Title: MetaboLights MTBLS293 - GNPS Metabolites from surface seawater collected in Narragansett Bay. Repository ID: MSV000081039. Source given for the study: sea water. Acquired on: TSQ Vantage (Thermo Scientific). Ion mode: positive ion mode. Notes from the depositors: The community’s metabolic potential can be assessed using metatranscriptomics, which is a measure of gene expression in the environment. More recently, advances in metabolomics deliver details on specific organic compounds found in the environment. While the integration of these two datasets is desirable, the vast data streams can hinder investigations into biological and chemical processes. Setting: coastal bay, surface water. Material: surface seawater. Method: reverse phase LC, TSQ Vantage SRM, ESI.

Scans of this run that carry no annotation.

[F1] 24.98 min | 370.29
peak(227.030, 999)
peak(352.775, 705)
peak(328.077, 120)

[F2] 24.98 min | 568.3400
peak(550.237, 999)
peak(184.177, 373)
peak(558.759, 78)
peak(507.300, 72)
peak(559.328, 65)
peak(266.057, 61)
peak(551.354, 57)
peak(550.795, 49)
peak(536.783, 49)
peak(508.274, 49)

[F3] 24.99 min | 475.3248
peak(457.146, 999)
peak(414.236, 836)
peak(432.228, 563)
peak(415.064, 457)
peak(458.519, 386)
peak(431.203, 337)
peak(311.173, 314)
peak(438.310, 304)
peak(433.184, 279)
peak(457.882, 146)

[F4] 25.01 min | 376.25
peak(249.013, 999)
peak(250.168, 190)
peak(357.234, 77)
peak(289.087, 72)
peak(358.402, 71)
peak(294.320, 69)
peak(359.215, 69)
peak(334.963, 64)
peak(214.094, 63)
peak(346.889, 37)

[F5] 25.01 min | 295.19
peak(277.064, 999)
peak(217.097, 592)
peak(227.016, 254)
peak(245.144, 199)
peak(277.995, 153)
peak(201.079, 149)
peak(189.165, 133)
peak(134.938, 127)
peak(235.056, 123)
peak(240.168, 121)

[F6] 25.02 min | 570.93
peak(316.882, 999)
peak(553.286, 175)
peak(552.476, 117)
peak(528.728, 35)
peak(371.374, 33)
peak(510.342, 32)
peak(535.321, 31)

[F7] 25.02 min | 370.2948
peak(258.982, 999)
peak(228.035, 685)
peak(353.921, 679)
peak(227.088, 519)
peak(128.921, 497)
peak(147.043, 265)
peak(240.901, 202)
peak(353.140, 197)
peak(111.042, 100)
peak(339.011, 100)

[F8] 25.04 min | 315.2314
peak(283.159, 999)
peak(265.229, 589)
peak(241.121, 381)
peak(297.253, 201)
peak(223.195, 155)
peak(199.142, 150)
peak(184.904, 123)
peak(187.120, 120)
peak(255.222, 117)
peak(213.038, 99)

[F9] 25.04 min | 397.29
peak(271.072, 999)
peak(378.948, 62)
peak(329.018, 51)
peak(291.240, 42)
peak(341.084, 41)
peak(312.950, 38)
peak(355.989, 31)
peak(297.137, 31)

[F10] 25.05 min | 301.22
peak(283.118, 999)
peak(265.240, 509)
peak(255.121, 449)
peak(158.970, 230)
peak(173.016, 224)
peak(201.215, 176)
peak(199.019, 144)
peak(222.966, 138)
peak(259.250, 126)
peak(209.186, 119)

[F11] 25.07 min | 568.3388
peak(550.350, 999)
peak(551.214, 529)
peak(184.065, 316)
peak(509.386, 80)
peak(465.221, 57)
peak(486.473, 35)

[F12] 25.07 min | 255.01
peak(88.024, 999)
peak(237.092, 516)
peak(130.109, 295)
peak(173.022, 269)
peak(213.940, 257)
peak(213.111, 151)
peak(233.945, 142)
peak(171.000, 137)
peak(236.001, 137)
peak(209.232, 114)

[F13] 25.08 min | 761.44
peak(535.287, 999)
peak(551.183, 689)
peak(692.852, 125)
peak(743.813, 125)
peak(679.256, 123)
peak(325.302, 87)
peak(518.472, 79)
peak(701.393, 70)
peak(445.279, 53)
peak(613.781, 51)

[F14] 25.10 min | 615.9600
peak(598.122, 999)
peak(597.254, 357)
peak(570.464, 281)
peak(362.051, 214)
peak(430.775, 212)
peak(573.391, 201)
peak(488.316, 185)
peak(555.100, 167)
peak(553.311, 167)
peak(548.845, 151)

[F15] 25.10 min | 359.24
peak(341.162, 999)
peak(317.969, 448)
peak(313.285, 199)
peak(247.079, 167)
peak(278.292, 148)
peak(344.312, 135)
peak(318.888, 133)
peak(303.315, 101)
peak(305.348, 90)
peak(314.908, 87)

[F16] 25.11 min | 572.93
peak(318.950, 999)
peak(317.073, 360)
peak(317.985, 140)
peak(412.444, 60)
peak(389.216, 43)
peak(387.675, 40)
peak(215.246, 39)
peak(222.967, 39)
peak(555.298, 39)
peak(563.739, 33)

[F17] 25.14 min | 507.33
peak(381.208, 999)
peak(421.356, 205)
peak(320.773, 130)
peak(461.219, 117)
peak(259.074, 112)
peak(462.124, 93)
peak(488.497, 88)
peak(356.065, 71)
peak(284.321, 59)
peak(492.199, 52)

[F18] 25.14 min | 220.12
peak(198.996, 999)
peak(187.932, 922)
peak(211.103, 794)
peak(203.077, 718)
peak(179.034, 303)
peak(154.826, 203)
peak(204.073, 121)
peak(200.077, 101)
peak(201.914, 92)
peak(121.117, 81)

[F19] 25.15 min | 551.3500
peak(533.336, 999)
peak(425.520, 674)
peak(532.665, 567)
peak(271.042, 480)
peak(491.236, 472)
peak(426.390, 456)
peak(320.010, 424)
peak(465.422, 363)
peak(514.745, 354)
peak(470.471, 298)

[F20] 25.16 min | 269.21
peak(251.020, 999)
peak(155.021, 556)
peak(194.909, 280)
peak(107.036, 232)
peak(194.072, 68)
peak(241.056, 50)
peak(233.280, 48)
peak(223.251, 45)
peak(227.227, 37)

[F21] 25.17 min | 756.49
peak(495.403, 999)
peak(285.132, 801)
peak(645.061, 315)
peak(512.757, 308)
peak(679.390, 260)
peak(682.996, 224)
peak(696.586, 221)
peak(564.093, 190)
peak(714.869, 185)
peak(690.328, 174)

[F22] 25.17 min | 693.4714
peak(665.119, 999)
peak(633.161, 993)
peak(676.311, 560)
peak(675.516, 436)
peak(443.737, 396)
peak(589.734, 388)
peak(524.311, 334)
peak(392.836, 314)
peak(650.172, 313)
peak(563.451, 275)

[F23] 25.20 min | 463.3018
peak(337.218, 999)
peak(380.212, 414)
peak(377.330, 314)
peak(445.366, 248)
peak(378.301, 243)
peak(444.852, 238)
peak(199.024, 215)
peak(215.168, 185)
peak(446.262, 163)
peak(338.168, 142)

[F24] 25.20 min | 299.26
peak(281.119, 999)
peak(253.146, 253)
peak(263.191, 110)
peak(239.114, 85)
peak(145.175, 67)
peak(161.153, 60)
peak(257.310, 55)
peak(271.081, 52)
peak(285.227, 52)
peak(196.981, 51)

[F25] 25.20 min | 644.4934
peak(627.322, 999)
peak(626.727, 492)
peak(539.314, 150)
peak(507.614, 125)
peak(608.188, 109)
peak(588.199, 104)
peak(459.200, 99)
peak(265.117, 85)
peak(503.662, 80)
peak(529.356, 77)

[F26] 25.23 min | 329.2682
peak(311.207, 999)
peak(237.104, 721)
peak(255.081, 430)
peak(219.144, 300)
peak(135.098, 45)

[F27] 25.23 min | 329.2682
peak(312.223, 999)
peak(238.157, 907)
peak(256.163, 403)
peak(220.163, 312)
peak(255.153, 134)
peak(237.141, 103)
peak(219.147, 59)
peak(209.930, 39)
peak(298.238, 38)
peak(108.874, 31)

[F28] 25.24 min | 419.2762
peak(293.116, 999)
peak(401.169, 203)
peak(383.069, 186)
peak(294.108, 54)
peak(292.158, 42)
peak(303.118, 35)
peak(375.283, 35)
peak(376.920, 32)
peak(402.455, 32)
peak(374.203, 30)

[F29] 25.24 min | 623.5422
peak(549.475, 999)
peak(369.320, 480)
peak(605.244, 313)
peak(604.691, 202)
peak(567.047, 193)
peak(311.217, 158)
peak(563.283, 149)
peak(351.012, 136)
peak(534.175, 114)
peak(606.440, 99)

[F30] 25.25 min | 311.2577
peak(237.126, 999)
peak(219.199, 660)
peak(134.999, 450)
peak(149.069, 296)
peak(121.012, 227)
peak(163.057, 201)
peak(94.944, 151)
peak(108.942, 144)
peak(107.089, 144)
peak(122.936, 133)
